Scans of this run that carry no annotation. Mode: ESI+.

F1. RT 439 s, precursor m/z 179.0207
101.003; 100%
102.005; 3%
102.999; 5%
119.049; 11%
162.977; 5%
163.039; 6%

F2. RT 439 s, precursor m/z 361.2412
207.139; 3%
291.198; 6%
344.090; 5%
359.113; 100%

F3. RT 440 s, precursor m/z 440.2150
312.087; 22%
313.089; 4%
368.149; 100%
369.153; 25%
370.150; 4%

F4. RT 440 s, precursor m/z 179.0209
101.003; 100%
102.999; 5%
119.049; 12%
147.006; 4%
162.973; 4%
163.039; 6%

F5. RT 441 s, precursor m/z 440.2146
163.038; 4%
213.127; 3%
255.040; 3%
312.091; 19%
313.083; 5%
368.149; 100%
369.151; 16%
422.197; 3%
438.188; 10%

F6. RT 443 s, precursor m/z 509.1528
84.089; 4%
135.086; 4%
263.158; 5%
267.152; 4%
288.122; 4%
345.658; 4%
355.225; 4%
380.061; 5%
411.197; 6%
412.236; 5%
427.121; 4%
431.110; 7%
433.077; 6%
471.779; 4%
481.145; 100%
482.143; 16%
483.158; 5%
507.279; 6%

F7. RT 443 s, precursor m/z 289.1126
74.931; 9%
101.002; 14%
152.945; 15%
170.962; 12%
188.967; 10%
211.099; 9%
213.008; 19%
215.035; 100%
216.042; 15%
229.051; 77%
229.983; 10%
231.008; 9%
233.042; 59%
247.060; 73%
248.927; 9%
265.080; 13%
271.090; 24%
287.054; 9%

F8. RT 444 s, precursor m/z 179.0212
101.003; 100%
102.997; 8%
119.050; 11%
162.972; 4%
163.038; 9%

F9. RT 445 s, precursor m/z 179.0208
101.003; 100%
102.998; 3%
117.002; 5%
119.049; 9%
163.040; 13%
177.055; 4%

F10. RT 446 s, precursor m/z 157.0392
79.022; 100%
80.024; 5%
81.018; 9%
106.998; 6%
116.005; 23%
125.007; 3%
146.008; 11%
147.005; 3%

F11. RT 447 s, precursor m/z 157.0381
79.022; 100%
80.025; 5%
81.017; 4%
113.963; 4%
116.003; 16%
125.006; 7%
146.007; 5%

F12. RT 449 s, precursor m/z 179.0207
84.958; 3%
101.003; 100%
102.008; 4%
102.997; 4%
119.049; 9%
146.004; 3%
162.972; 3%
163.039; 11%
177.054; 3%

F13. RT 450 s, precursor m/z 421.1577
59.049; 4%
153.054; 3%
165.055; 6%
167.034; 11%
193.050; 7%
225.077; 56%
226.080; 8%
243.087; 100%
244.090; 15%
303.086; 5%
331.081; 8%
389.124; 70%
390.126; 18%

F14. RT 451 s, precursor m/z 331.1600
203.034; 75%
204.036; 8%
215.071; 12%
217.050; 45%
218.054; 4%
229.086; 13%
243.105; 3%
257.082; 14%
259.094; 3%
259.100; 4%
271.095; 7%
275.091; 97%
276.094; 17%
289.107; 100%
290.110; 16%

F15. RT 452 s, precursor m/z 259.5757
59.050; 20%
126.049; 9%
145.105; 10%
145.990; 14%
178.956; 9%
217.049; 10%
239.049; 9%
248.067; 61%
249.064; 11%
257.070; 100%
257.242; 9%

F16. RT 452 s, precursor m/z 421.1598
165.055; 5%
167.035; 9%
193.050; 5%
225.077; 65%
226.080; 8%
243.088; 100%
244.090; 11%
303.087; 4%
331.082; 7%
389.125; 86%
390.128; 17%

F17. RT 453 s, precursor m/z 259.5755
59.050; 14%
101.007; 6%
167.953; 6%
180.137; 19%
180.954; 7%
181.049; 9%
181.088; 11%
181.127; 16%
196.953; 16%
197.975; 10%
230.054; 10%
239.060; 14%
243.103; 9%
248.062; 83%
255.017; 7%
257.068; 100%
257.131; 7%
257.160; 16%

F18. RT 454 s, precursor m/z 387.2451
93.072; 5%
111.081; 31%
121.101; 8%
125.060; 9%
143.070; 46%
149.093; 4%
167.107; 100%
168.110; 11%
185.118; 87%
186.120; 7%
203.125; 26%
214.988; 4%
230.957; 7%
232.956; 5%
233.001; 7%
248.974; 9%
307.117; 9%
308.977; 5%

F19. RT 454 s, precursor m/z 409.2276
93.067; 8%
112.084; 8%
149.133; 8%
163.037; 21%
207.107; 7%
215.087; 7%
225.110; 100%
226.108; 16%
239.947; 6%
298.125; 6%
329.014; 9%
329.151; 8%
340.128; 7%
345.067; 6%
350.022; 9%
365.223; 7%
372.097; 6%
387.089; 9%

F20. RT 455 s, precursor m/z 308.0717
152.946; 77%
154.942; 14%
161.025; 7%
170.956; 59%
170.985; 9%
172.951; 9%
188.966; 21%
190.960; 12%
212.138; 8%
228.987; 14%
230.958; 100%
246.988; 7%
248.967; 51%
273.179; 7%
278.071; 18%
289.018; 57%
290.020; 24%
291.182; 7%

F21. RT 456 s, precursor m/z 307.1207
59.049; 9%
79.021; 10%
101.005; 12%
152.944; 77%
170.954; 50%
171.956; 9%
185.092; 10%
188.966; 33%
215.143; 9%
230.915; 10%
230.959; 100%
246.988; 17%
248.970; 90%
278.066; 15%
289.015; 43%
289.142; 10%
291.158; 22%
305.152; 23%

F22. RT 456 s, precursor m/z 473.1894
161.062; 44%
173.096; 10%
177.053; 15%
195.066; 20%
201.092; 12%
219.098; 9%
297.149; 10%
321.145; 12%
343.124; 10%
373.131; 11%
383.147; 13%
395.154; 9%
413.161; 100%
414.163; 19%
415.138; 48%
416.137; 21%
431.169; 14%
455.169; 58%

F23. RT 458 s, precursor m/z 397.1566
101.059; 41%
102.062; 4%
113.059; 35%
163.037; 4%
165.055; 100%
165.089; 6%
166.057; 7%
177.055; 29%
189.089; 7%
197.082; 13%
205.086; 11%
233.083; 13%
257.017; 4%
265.106; 24%
305.099; 4%
333.096; 9%
365.121; 71%
366.126; 16%

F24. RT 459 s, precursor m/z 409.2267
163.041; 6%
207.099; 10%
208.102; 4%
225.111; 100%
225.146; 5%
226.111; 5%
365.227; 3%

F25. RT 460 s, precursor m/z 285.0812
134.981; 19%
173.149; 15%
205.064; 15%
205.072; 22%
209.116; 18%
211.098; 50%
211.131; 14%
212.994; 15%
225.012; 16%
225.054; 21%
229.047; 100%
243.067; 46%
253.051; 67%
255.086; 28%
267.058; 17%
268.062; 14%
269.075; 19%
283.098; 19%

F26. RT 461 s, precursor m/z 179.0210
91.056; 4%
101.003; 100%
102.006; 6%
102.997; 5%
119.049; 10%
163.041; 8%
177.056; 6%

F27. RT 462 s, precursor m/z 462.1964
123.044; 7%
180.989; 5%
246.076; 7%
251.169; 5%
278.103; 7%
283.061; 19%
310.129; 100%
311.133; 24%
312.131; 6%
322.127; 4%
323.052; 22%
359.115; 26%
377.121; 4%
378.113; 4%
387.111; 5%
419.126; 7%
433.140; 5%
433.148; 4%

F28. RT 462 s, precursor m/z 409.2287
107.964; 21%
127.075; 22%
151.074; 22%
193.117; 22%
193.125; 32%
207.098; 22%
225.110; 100%
237.100; 24%
265.151; 21%
301.113; 51%
325.161; 24%
336.123; 28%
337.058; 18%
357.077; 66%
363.227; 19%
398.083; 19%
407.195; 60%
407.242; 91%

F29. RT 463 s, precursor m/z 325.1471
123.044; 20%
133.030; 5%
138.063; 4%
163.040; 100%
163.076; 6%
165.052; 6%
168.919; 13%
186.927; 13%
193.119; 8%
194.127; 9%
246.934; 13%
263.164; 6%
265.165; 5%
283.169; 9%
285.270; 5%
323.088; 29%
323.125; 23%
323.184; 13%

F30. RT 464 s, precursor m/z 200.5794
95.086; 5%
107.084; 5%
123.042; 11%
131.087; 5%
137.963; 5%
145.103; 32%
154.026; 6%
158.034; 6%
158.959; 6%
159.119; 12%
162.979; 6%
176.022; 5%
180.061; 6%
180.977; 6%
182.962; 8%
189.067; 100%
190.074; 6%
198.071; 25%

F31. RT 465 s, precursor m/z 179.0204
101.003; 100%
102.006; 4%
102.999; 6%
119.050; 9%
158.032; 5%
162.974; 4%
163.041; 9%
163.075; 13%
167.038; 5%
177.055; 4%

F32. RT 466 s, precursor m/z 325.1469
81.068; 14%
152.945; 17%
162.974; 18%
163.039; 21%
163.073; 19%
168.921; 60%
170.918; 18%
186.927; 15%
188.924; 22%
233.155; 44%
234.160; 15%
246.933; 100%
248.929; 31%
261.185; 15%
283.095; 30%
285.276; 15%
303.288; 13%
323.177; 20%

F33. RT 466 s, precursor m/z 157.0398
79.022; 100%
80.024; 3%
81.018; 6%
113.963; 5%
116.005; 14%
128.953; 3%
146.005; 6%

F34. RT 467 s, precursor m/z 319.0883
162.973; 14%
180.985; 14%
187.078; 3%
197.046; 4%
198.999; 4%
213.056; 7%
215.070; 30%
216.075; 3%
231.063; 4%
240.987; 9%
243.068; 5%
259.059; 71%
260.062; 12%
287.055; 100%
288.058; 20%
289.058; 5%
291.103; 5%

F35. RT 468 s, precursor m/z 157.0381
79.021; 100%
81.018; 5%
106.994; 8%
113.966; 7%
116.005; 13%
125.009; 10%
137.002; 6%
146.008; 10%

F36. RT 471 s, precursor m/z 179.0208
91.055; 5%
101.003; 100%
102.997; 4%
119.049; 14%
135.041; 7%
147.004; 5%
149.059; 8%
163.040; 6%
163.077; 3%
177.054; 9%
177.090; 3%

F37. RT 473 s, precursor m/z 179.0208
101.003; 100%
119.048; 13%
135.046; 5%
162.974; 6%
163.039; 9%
177.052; 5%

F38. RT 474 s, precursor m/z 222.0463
89.942; 22%
134.960; 13%
141.961; 13%
162.975; 12%
165.053; 13%
178.123; 11%
178.947; 45%
181.083; 10%
192.999; 11%
199.026; 60%
202.004; 100%
203.017; 31%
203.996; 16%
207.019; 15%
208.031; 86%
211.034; 20%
213.051; 11%
220.037; 12%

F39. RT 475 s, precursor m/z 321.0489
162.975; 3%
180.984; 3%
289.017; 100%
290.020; 17%
291.016; 8%
307.026; 6%

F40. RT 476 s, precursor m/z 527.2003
169.090; 16%
191.071; 12%
195.066; 71%
219.067; 21%
267.067; 13%
271.096; 37%
272.098; 11%
284.101; 12%
296.063; 17%
299.090; 100%
300.101; 21%
327.087; 96%
328.086; 13%
331.117; 21%
359.110; 33%
360.111; 14%
367.115; 27%
510.219; 20%

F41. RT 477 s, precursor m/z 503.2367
187.111; 4%
211.113; 8%
239.107; 26%
240.111; 5%
253.158; 5%
263.143; 5%
264.150; 5%
281.155; 100%
282.157; 22%
291.137; 5%
309.148; 9%
323.164; 22%
324.168; 5%
341.175; 66%
342.178; 16%
383.186; 8%

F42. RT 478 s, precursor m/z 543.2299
211.114; 6%
237.125; 5%
239.108; 14%
249.092; 4%
253.160; 7%
281.153; 28%
282.158; 9%
291.144; 6%
341.175; 7%
345.143; 5%
363.157; 70%
364.160; 18%
405.167; 5%
423.178; 100%
424.182; 28%
483.198; 88%
484.202; 28%
485.202; 4%

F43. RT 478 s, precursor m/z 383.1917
211.113; 5%
239.107; 27%
240.110; 5%
281.154; 100%
282.157; 22%
299.164; 3%
323.163; 10%
324.166; 3%
341.175; 55%
342.178; 15%

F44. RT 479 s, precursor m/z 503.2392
187.113; 3%
211.113; 5%
239.108; 15%
253.160; 4%
263.143; 4%
264.151; 4%
281.156; 100%
282.158; 16%
291.139; 4%
309.149; 7%
323.166; 23%
324.168; 5%
341.177; 69%
342.179; 15%
383.187; 8%

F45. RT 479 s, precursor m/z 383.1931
211.112; 4%
239.108; 26%
240.111; 5%
281.154; 100%
282.159; 22%
309.149; 4%
323.165; 15%
341.175; 67%
342.178; 16%

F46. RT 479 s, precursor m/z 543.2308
211.112; 6%
237.129; 7%
239.107; 12%
240.109; 5%
253.158; 5%
281.153; 32%
282.158; 11%
291.140; 4%
323.162; 5%
341.174; 9%
345.148; 5%
363.158; 65%
364.161; 18%
423.178; 100%
424.182; 27%
483.199; 92%
484.201; 26%
485.201; 4%

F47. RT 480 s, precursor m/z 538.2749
187.113; 4%
211.113; 5%
237.127; 4%
239.107; 16%
249.093; 3%
253.159; 7%
263.144; 4%
264.151; 4%
281.154; 100%
282.158; 22%
291.138; 8%
309.149; 12%
323.165; 49%
324.168; 12%
341.175; 88%
342.179; 21%
383.185; 23%
384.190; 7%

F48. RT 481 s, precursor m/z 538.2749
211.114; 5%
237.126; 4%
239.106; 13%
249.093; 3%
253.158; 7%
263.143; 4%
264.149; 4%
281.154; 100%
282.158; 23%
291.138; 8%
309.149; 15%
313.180; 4%
323.164; 55%
324.168; 14%
341.175; 94%
342.179; 23%
383.185; 31%
384.188; 8%

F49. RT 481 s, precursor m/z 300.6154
98.975; 44%
158.998; 56%
169.123; 22%
177.007; 35%
179.107; 100%
195.023; 22%
197.119; 43%
211.106; 18%
215.130; 41%
229.082; 63%
238.087; 78%
239.109; 24%
245.154; 17%
250.079; 19%
263.168; 28%
281.162; 82%
282.153; 19%
299.095; 60%

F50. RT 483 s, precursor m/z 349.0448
215.106; 5%
317.012; 100%
318.014; 16%
319.012; 9%
335.022; 7%
347.150; 6%

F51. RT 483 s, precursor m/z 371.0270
107.084; 33%
135.140; 28%
153.095; 45%
165.053; 54%
191.183; 26%
193.090; 33%
221.158; 25%
232.952; 30%
235.132; 32%
243.191; 24%
250.966; 37%
251.077; 28%
255.109; 24%
261.059; 29%
285.159; 26%
293.179; 27%
295.098; 100%
313.190; 38%

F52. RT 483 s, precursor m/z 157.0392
79.022; 100%
81.016; 5%
113.964; 4%
116.006; 14%
125.010; 5%
146.006; 7%
147.010; 3%
155.041; 4%

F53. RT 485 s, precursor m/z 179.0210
101.003; 100%
102.006; 4%
107.050; 4%
119.049; 13%
135.081; 8%
147.003; 3%
149.023; 13%
163.040; 10%
177.127; 5%

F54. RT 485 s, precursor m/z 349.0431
81.075; 4%
143.087; 5%
145.101; 4%
215.107; 4%
215.154; 4%
228.219; 4%
255.104; 4%
259.100; 4%
269.130; 3%
271.074; 3%
273.115; 7%
305.216; 3%
317.011; 100%
318.018; 20%
320.034; 3%
335.027; 6%
347.076; 13%
347.155; 15%

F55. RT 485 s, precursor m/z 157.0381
79.021; 100%
81.017; 3%
102.092; 6%
113.966; 5%
116.005; 16%
125.009; 8%
128.952; 3%
131.974; 4%
146.008; 11%

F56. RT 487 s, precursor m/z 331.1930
79.024; 6%
135.044; 10%
149.061; 14%
221.116; 8%
253.172; 10%
255.006; 6%
257.079; 14%
271.093; 7%
275.091; 10%
275.198; 7%
289.070; 11%
303.051; 97%
304.049; 9%
313.100; 6%
313.141; 6%
318.072; 100%
319.074; 13%
329.173; 9%

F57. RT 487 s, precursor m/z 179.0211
91.055; 3%
101.003; 100%
102.004; 3%
103.001; 5%
116.004; 3%
119.050; 14%
135.078; 3%
147.006; 3%
149.024; 10%
162.967; 3%
163.038; 6%
177.057; 5%

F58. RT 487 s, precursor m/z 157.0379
79.021; 100%
80.030; 3%
81.017; 11%
106.990; 3%
116.006; 17%
125.009; 14%
146.006; 14%

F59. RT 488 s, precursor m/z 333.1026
149.059; 7%
165.056; 11%
179.966; 6%
197.974; 11%
203.029; 6%
217.055; 5%
257.078; 11%
257.115; 9%
257.980; 7%
303.007; 8%
303.049; 81%
304.052; 8%
313.147; 8%
318.073; 100%
319.078; 19%
331.084; 7%
331.154; 37%
331.185; 20%

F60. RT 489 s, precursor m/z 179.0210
84.959; 3%
101.004; 100%
102.009; 3%
102.998; 5%
119.051; 10%
162.974; 4%
163.040; 6%
177.053; 3%

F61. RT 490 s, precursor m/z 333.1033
149.064; 6%
197.973; 7%
199.038; 6%
203.035; 32%
213.056; 7%
217.052; 20%
218.053; 6%
257.082; 6%
259.097; 29%
260.103; 11%
271.097; 15%
283.096; 12%
303.053; 10%
313.177; 11%
318.069; 8%
331.156; 46%
331.187; 100%
331.235; 6%

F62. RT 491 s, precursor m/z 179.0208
101.004; 100%
102.998; 4%
119.049; 10%
163.038; 8%

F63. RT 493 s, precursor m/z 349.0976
99.080; 8%
229.049; 77%
230.052; 11%
231.140; 4%
289.071; 100%
290.073; 18%
347.216; 3%

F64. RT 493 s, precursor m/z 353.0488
185.061; 5%
213.055; 10%
214.062; 10%
229.050; 8%
247.016; 40%
248.019; 7%
249.031; 44%
250.035; 8%
251.029; 13%
265.027; 7%
275.011; 10%
277.024; 8%
293.021; 63%
294.025; 10%
295.019; 20%
321.016; 100%
322.019; 20%
323.014; 35%

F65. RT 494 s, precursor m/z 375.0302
79.027; 56%
113.058; 49%
130.065; 56%
141.142; 54%
147.120; 48%
149.129; 55%
159.036; 50%
163.145; 48%
185.114; 70%
185.123; 100%
229.056; 47%
295.246; 53%
317.016; 49%
337.253; 47%
339.211; 64%
372.119; 51%
373.201; 90%

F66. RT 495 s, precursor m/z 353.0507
213.055; 7%
214.062; 5%
229.050; 5%
247.016; 22%
248.020; 4%
249.031; 27%
250.035; 4%
251.029; 7%
265.027; 4%
275.011; 8%
277.025; 5%
293.022; 50%
294.025; 7%
295.020; 14%
321.018; 100%
322.020; 16%
323.015; 31%
324.017; 3%

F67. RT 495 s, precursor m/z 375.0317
322.021; 25%
343.003; 23%
373.129; 100%

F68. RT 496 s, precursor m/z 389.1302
137.061; 7%
165.055; 10%
193.050; 48%
194.053; 4%
211.061; 100%
212.065; 14%
329.101; 10%
357.096; 64%
358.100; 15%

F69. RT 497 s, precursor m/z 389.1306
109.065; 4%
137.059; 3%
149.024; 3%
165.056; 36%
193.051; 44%
194.053; 6%
211.061; 100%
212.063; 13%
329.099; 14%
357.097; 68%
358.100; 12%

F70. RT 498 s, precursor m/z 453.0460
223.060; 36%
224.062; 4%
375.024; 100%
376.027; 18%
377.022; 30%

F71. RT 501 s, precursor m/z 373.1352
135.115; 15%
178.065; 19%
181.050; 100%
214.946; 25%
232.953; 47%
330.137; 17%
357.096; 29%
358.106; 41%
371.176; 15%
371.235; 15%

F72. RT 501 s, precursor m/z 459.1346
223.060; 100%
224.064; 15%

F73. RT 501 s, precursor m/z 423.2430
199.017; 5%
207.098; 6%
225.111; 20%
239.125; 100%
240.129; 11%
379.242; 3%
406.167; 9%
421.222; 7%

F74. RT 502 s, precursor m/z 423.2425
199.017; 7%
207.098; 6%
213.035; 4%
223.094; 8%
225.110; 17%
239.126; 100%
240.133; 13%
241.130; 3%
301.070; 5%
379.241; 7%
406.167; 6%
407.168; 4%
421.220; 26%

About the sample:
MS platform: Maxis II HD Bruker q-TOF
Material: NIH natural products library plate 15
Method: filtering window 5 Da
Dataset: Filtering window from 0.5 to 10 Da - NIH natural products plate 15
